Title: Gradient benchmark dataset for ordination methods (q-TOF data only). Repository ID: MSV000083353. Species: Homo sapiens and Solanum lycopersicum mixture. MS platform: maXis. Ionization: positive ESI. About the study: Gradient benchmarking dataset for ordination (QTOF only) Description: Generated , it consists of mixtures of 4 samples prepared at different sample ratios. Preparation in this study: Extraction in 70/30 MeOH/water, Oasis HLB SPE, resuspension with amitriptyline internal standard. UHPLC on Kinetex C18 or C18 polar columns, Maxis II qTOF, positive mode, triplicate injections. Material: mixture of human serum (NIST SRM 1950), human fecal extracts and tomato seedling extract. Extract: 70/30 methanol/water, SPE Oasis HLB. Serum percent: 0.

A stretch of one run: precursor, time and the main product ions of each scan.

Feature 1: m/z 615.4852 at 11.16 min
# major
335.2236,613.4406
# moderate
91.0554,95.0838,137.0613,154.0453,175.1136,195.0585,197.9959,317.2170,336.2241,597.4020,599.4541

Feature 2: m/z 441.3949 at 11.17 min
# major
95.0842,107.0854,121.0996,123.1161,135.1163,137.1310,149.0963,177.1643,189.1635,233.1889,235.1713,287.2372,423.3658
# moderate
133.1011,161.1337,187.1482,243.2112,269.2265

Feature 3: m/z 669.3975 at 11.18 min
# major
306.2790,307.2827
# moderate
286.0284,308.2861,318.0523,346.0837,364.0967,622.0193
# minor
149.1308,187.1239,287.0366,318.0195,320.0540,362.0925,407.1401,409.1131,496.4689,623.0258

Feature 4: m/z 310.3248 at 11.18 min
# major
116.9674,136.0817,137.0901,148.9624,176.1206,218.8644,285.2242

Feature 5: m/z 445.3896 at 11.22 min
# major
165.0907,428.3636
# moderate
149.0970,163.1110,164.0839,166.0970,177.0911,189.0912,191.1071,203.1079,205.1225,219.1394,231.1363,429.3678
# minor
137.0979,175.1137,206.1254,428.3063

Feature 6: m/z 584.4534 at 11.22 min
# major
145.0989,157.0996,221.1527,299.1362
# moderate
109.0977,121.0989,135.1140,147.1155,159.1136,173.1281,175.1481,183.1176,197.1318,203.1444,211.1454,300.1398,504.3613,558.0128

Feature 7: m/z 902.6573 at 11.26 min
# major
492.3110,493.3139
# moderate
339.2684,357.2802,494.3179
# minor
215.1795,321.2580,340.2726,358.2845,510.3201,848.5819,866.5881,884.6001

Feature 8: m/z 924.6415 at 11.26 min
# major
532.3047,922.0064
# moderate
369.3611,461.3608,468.3520,469.3613,477.3234,492.3053,493.3159,494.3099,530.2746,533.3018,550.3170,766.6665,906.5791,907.5527,923.0120

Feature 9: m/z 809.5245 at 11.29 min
# major
180.1021,184.0732,303.1711
# moderate
283.1097,285.1300,304.1716,357.2794,397.3091,461.1895,462.2009,501.3056,502.3187,585.2765,586.2762,587.2764,666.3858,667.3864,791.4532

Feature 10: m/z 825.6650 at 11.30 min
# major
397.3108,398.3146
# moderate
357.2821
# minor
227.1829,287.2044,339.2734,358.2832,379.3039,399.3171,753.5774

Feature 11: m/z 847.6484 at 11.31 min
# major
96.0750,107.0880,166.0531,184.0675,415.2871,455.3096,463.3005,463.3393,837.5825

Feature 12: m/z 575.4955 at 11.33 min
# major
109.1009,135.1177,147.1167,165.1253,263.2352,277.2163,295.2280
# moderate
95.0849,107.0858,119.0853,121.1021,133.0991,149.1320,153.1293,161.1311,163.1135,249.2219,278.2201

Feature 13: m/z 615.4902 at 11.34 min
# major
335.2197
# moderate
95.0842,103.0393,119.0875,131.0744,317.2115,318.2100,336.2274,337.2148,339.2488,409.3405,453.3234,597.4481,613.4431
# minor
180.0850

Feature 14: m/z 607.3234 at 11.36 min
# major
547.2719,548.2778
# moderate
279.2355,305.1456,334.2405,431.1852,433.2358,459.2129,460.2234,461.2336,548.2133,549.2846,575.2681,579.2982,580.2776,605.3922,605.4510,605.5189

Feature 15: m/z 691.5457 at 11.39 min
# major
353.2285,409.2553
# moderate
269.1361,339.2891,354.2369,355.2582,395.2618,410.2575,533.3726,576.5114,689.4869
# minor
121.1012,169.0219,177.0462,309.1844,359.2493,373.2717,589.4559

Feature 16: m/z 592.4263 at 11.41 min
# major
151.0756,416.3642,417.3660
# moderate
150.0663,152.0818,191.1070,418.3795
# minor
123.0815,164.0833,175.0764,217.0864,285.0179,316.2035,355.0710,416.2836,416.3173,447.3813,589.4448

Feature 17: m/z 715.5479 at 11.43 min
# major
435.2731
# moderate
333.2423,334.2492,357.2354,375.2513,417.2588,436.2757,713.5301
# minor
295.1557,358.2799,418.2735,437.2502,437.2768,614.4911,713.4966

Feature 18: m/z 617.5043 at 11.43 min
# major
335.2216,337.2390,475.9940,477.9866,540.0088,615.4608
# moderate
289.9452,329.9627,335.1831,338.2362,339.2501,351.9594,358.0658,393.9654,415.9814,558.0212,615.3637,615.4006

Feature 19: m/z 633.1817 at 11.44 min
# major
223.0653,224.0672,225.0466,227.0430,285.0125,287.0070,299.0609,300.0624,301.0591,355.0670,356.0714,357.0721,358.0707,361.0255
# moderate
167.0577,226.0465,286.0115,359.0671

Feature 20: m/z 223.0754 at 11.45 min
# major
169.0393,191.0007,207.0337,209.0118
# moderate
132.9607,155.0185,155.9746,162.9711,164.9494,180.9795,190.9700,192.0015,193.0010,196.9746,208.0376,210.0156,211.0114,213.0065

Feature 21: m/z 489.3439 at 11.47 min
# major
121.1008,429.3022
# moderate
93.0703,95.0866,109.1001,123.1176,133.0983,135.1176,149.1372,159.1227,287.2737,336.0637,430.2547,430.2984

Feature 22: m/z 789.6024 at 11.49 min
# major
184.0737,397.2739,415.2808
# moderate
185.0748,357.2777,358.2802,359.2896,398.2769,416.2881,433.2888,786.6125

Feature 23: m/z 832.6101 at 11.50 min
# major
313.2747,672.4919
# moderate
262.2534,280.2616,281.2679,314.2774,360.2321,404.3172,422.3301,423.3332,434.2713,654.4883,673.4954
# minor
263.2614,358.2841,361.2341,440.3415,520.3040

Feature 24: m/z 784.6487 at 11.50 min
# major
184.0734,357.2782
# moderate
261.1846,358.2831
# minor
109.0979,147.1161,161.1280,181.1239,185.0786,195.1366,221.1551,243.2141,339.2696,340.2669,359.2858,375.2872,713.5504,732.5561

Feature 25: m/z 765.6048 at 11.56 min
# major
355.2639,357.2791
# moderate
184.0740,195.1361,215.1821,261.1863,275.2043,337.2537,339.2635,356.2674,358.2823,373.2751
# minor
175.1493,209.1570,221.1559,235.1701,243.2077,321.2510

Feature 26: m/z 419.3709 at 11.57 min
# major
137.0585,177.0912
# moderate
121.0644,138.0670,149.0582,150.0670,151.0739,163.0779,175.0741,178.0947,189.0905,191.1042,295.2999
# minor
109.1003,125.0564,149.0954,192.1133,203.1056

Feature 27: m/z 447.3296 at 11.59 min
# major
165.0920,166.0941,177.0902
# moderate
121.0643,137.0947,149.0989,163.1129,164.0791,175.1119,189.0935,189.1266,191.1039,203.1067,205.1221,206.1208,219.1349,229.1202,428.3689

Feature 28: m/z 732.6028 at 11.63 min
# major
184.0725,262.2509,339.2725,357.2812,414.2997,415.3022,552.4993
# moderate
158.0833,201.1645,215.1802,229.1979,247.1723,280.2609,298.2767,321.2604,358.2867,553.4998,570.5045

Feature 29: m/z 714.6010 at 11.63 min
# major
339.2660,357.2780,414.2993,415.3066
# moderate
158.0819,159.1179,175.1496,189.1664,201.1623,202.1674,215.1831,229.1590,238.1455,243.1739,243.2123,318.2031,321.2570,417.2605

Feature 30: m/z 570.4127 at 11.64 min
# major
182.0496,194.0508,196.0622,250.1132,502.3243
# moderate
183.0487,184.0428,251.1163,284.2921,503.3304,514.3174,515.3311
# minor
123.1167,164.9209,197.0675,312.3185,504.3289,568.5706

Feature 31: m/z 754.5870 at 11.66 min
# major
184.0732
# moderate
436.2688,736.5504,751.5345
# minor
185.0864,208.0659,243.1770,309.2298,344.2848,357.2719,358.2743,385.2664,414.7807,462.2673,737.5544

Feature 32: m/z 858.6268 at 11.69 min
# major
339.2912,698.5170
# moderate
262.2551,263.2543,264.2623,280.2642,340.2941,341.3020,360.2316,404.3216,405.3196,422.3319,423.3281,434.2662,680.5068,681.4984,699.5092
# minor
698.4539

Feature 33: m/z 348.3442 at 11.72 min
# major
112.0754,113.0206,138.0918,152.1098,166.1240,236.1989,250.2183,320.3196

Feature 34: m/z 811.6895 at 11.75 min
# major
184.0733,365.3202
# moderate
146.9802,149.1295,175.1485,185.0824,189.1653,283.2362,313.2768,314.2733,336.2271,339.2649,357.2815,358.2811,363.3107,366.3193,384.3325,740.6149

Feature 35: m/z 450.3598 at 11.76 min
# major
228.1021,404.3323
# moderate
103.0526,153.0943,169.0855,170.1007,180.0736,182.0971,184.1159,185.1170,187.0402,216.1007,229.1031,230.1103,242.1116,252.1917,273.1864,405.3347

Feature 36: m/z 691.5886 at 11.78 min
# major
355.2622,356.2634
# moderate
109.1033,149.1319,161.1320,181.1187,200.1533,207.1320,211.1460,213.1657,241.1948,245.1548,259.1734,264.2671,337.2508,357.2612,409.2566,576.5040

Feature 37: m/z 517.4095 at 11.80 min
# major
356.3306,370.3466,371.3435
# moderate
134.0973,184.0715,218.1872,246.2180,265.1759,302.2880,314.2821,357.3407,469.4249,488.3862

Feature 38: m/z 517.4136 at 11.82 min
# major
179.0754,265.1791,356.3279,370.3496,515.4121
# moderate
104.1107,142.9358,162.1296

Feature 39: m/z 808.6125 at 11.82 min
# major
184.0731,238.2521,256.2612,313.2720,314.2769,648.5004
# moderate
146.9820,179.1399,336.2313,377.2895,380.3120,381.3161,395.2948,398.3262,399.3320,410.2674,630.4828,649.5005

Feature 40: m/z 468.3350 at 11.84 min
# major
450.3017,451.3040
# moderate
216.0661,228.0628,246.0760,452.2988
# minor
189.0766,190.0940,191.1138,196.0726,216.1024,216.1777,232.0611,247.0716,302.1266,313.1766,364.1920,368.2300

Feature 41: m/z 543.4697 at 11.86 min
# major
165.0909
# moderate
88.0679,97.1023,120.0835,137.0978,166.0964,177.0888,183.1161,246.1114,256.2643,263.1647,283.2589,284.2862,285.3014,312.2977,317.2179,540.5488,541.5290

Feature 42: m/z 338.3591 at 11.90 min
# major
93.0691,95.0842,97.0645,97.1014,100.0736,107.0848,109.1009,111.0798,111.1161,114.0914,121.1002,125.0956,135.1163,139.1119,149.1332,163.1470,296.3314,303.3039

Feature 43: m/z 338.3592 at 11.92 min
# major
93.0688,95.0846,97.0641,97.0996,100.0757,107.0851,109.1010,111.0801,111.1165,114.0919,121.1007,125.0966,135.1163,139.1107,149.1326,296.3299,303.3060,321.3166

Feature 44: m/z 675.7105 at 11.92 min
# major
321.3158,338.3420,339.3460
# moderate
135.1173,149.1326,303.3058,322.3196
# minor
109.1014,111.1173,114.0911,121.1012,128.1079,153.1283,163.1486,184.1704,226.2174,240.2324,304.3099

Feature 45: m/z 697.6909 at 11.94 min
# major
360.3232,361.3264
# moderate
119.0844,121.1018,135.1133,260.2404,524.5208,695.4817
# minor
141.1069,196.0630,279.2137,327.2265,359.2979,360.2546,361.2772,416.2483,437.1912,695.5483

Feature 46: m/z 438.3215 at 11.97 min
# major
198.0566,200.0694,216.0659,420.2894,421.2956
# moderate
95.0876,158.0578,170.0570,186.0524,187.0587,188.0708,204.0649,217.0712,240.1038,267.1248,337.2003,420.2162,422.2953

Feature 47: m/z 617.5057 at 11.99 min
# major
335.2209,477.9897,540.0047,558.0206
# moderate
195.0999,204.0902,204.9723,289.9395,317.2133,331.9486,336.2201,337.2349,339.2520,351.9679,393.9692,415.9809,475.9872,615.4287

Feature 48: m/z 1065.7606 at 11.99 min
# major
204.0874,264.2698,520.5088,521.5114
# moderate
138.0580,144.0665,168.0634,186.0760,205.0909,252.2628,265.2698,282.2787,366.1472,502.4988,682.5680,683.5593,844.6085,1049.7034

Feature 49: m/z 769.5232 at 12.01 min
# major
362.3056,491.2616
# moderate
100.0757,132.0846,142.0884,161.1288,184.0707,307.2292,313.2742,335.2597,363.3107,380.3248,492.2668,519.2916,712.5877
# minor
173.1287,178.1224,376.2773

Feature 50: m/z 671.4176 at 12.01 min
# major
308.2956
# moderate
286.0276,309.2966,318.0539,346.0876,364.0922
# minor
184.0713,287.0328,288.0297,319.0590,365.0977,366.0937,407.1328

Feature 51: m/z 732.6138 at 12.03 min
# major
339.2681,414.3003,415.3036
# moderate
158.0809,184.0730,201.1648,211.1490,215.1793,229.1608,304.1898,321.2568,340.2715
# minor
135.1163,161.1327,252.1618,257.1927,306.2080,416.3076

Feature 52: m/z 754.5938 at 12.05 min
# major
184.0733
# moderate
454.2935,679.5356,751.5255,752.5305
# minor
124.9977,149.1328,185.0804,187.1517,227.1521,244.8951,294.2292,323.2594,331.2776,344.3058,595.4810,736.5447,737.5519

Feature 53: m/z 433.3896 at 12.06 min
# major
191.1063
# moderate
135.0809,151.0755,152.0847,164.0829,189.0939,192.1104
# minor
163.1066,165.0849,191.1459,205.1181,217.1232,295.3034,296.2957,414.3437

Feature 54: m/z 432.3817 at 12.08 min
# major
151.0747,164.0840,191.1073
# moderate
135.0806,152.0821,165.0891,177.0919,189.0909,192.1107
# minor
123.0799,163.1127,173.0979,175.0770,176.0830,203.1065,205.1243,295.2992

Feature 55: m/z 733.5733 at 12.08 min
# major
184.0752,339.2697,414.3006,415.3058
# moderate
135.1169,147.1176,158.0805,177.1241,201.1627,203.1818,215.1779,229.1937,243.1730,257.1886,321.2536,322.2667,340.2717,731.5164

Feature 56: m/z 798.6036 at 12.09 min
# major
339.2917,362.3055,538.5203
# moderate
184.0729,326.3029,340.3019,363.3104,364.3199,460.2832,539.5214,540.5349,796.5292
# minor
217.1147,308.2923,337.2693,380.3119,478.2900,520.5097

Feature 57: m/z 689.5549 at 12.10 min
# major
95.0830,121.1038,263.2367,435.2796,550.5156,575.5034,576.5031,687.5331
# moderate
99.0806,109.1016,163.0876,175.1458,229.1875,277.2155,308.2589,313.2718,686.5205,687.4622

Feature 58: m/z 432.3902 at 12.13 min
# major
151.0746,164.0828,191.1074
# moderate
135.0804,152.0823,165.0862,177.0918,189.0913,192.1113,203.1072
# minor
95.0865,123.1146,150.0682,163.1134,173.0969,190.0977,204.1090,205.1170

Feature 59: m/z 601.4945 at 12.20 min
# major
203.1451,599.4672
# moderate
109.1048,317.2464,439.3613,460.3035

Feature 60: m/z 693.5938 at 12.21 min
# major
552.5363,553.5392
# moderate
326.3066,337.2535,355.2735,413.2878,522.5223,534.5261,552.4419,552.4786,554.5361,691.5261
# minor
84.0456,193.0223,416.3246,655.4767,690.5019,691.4767
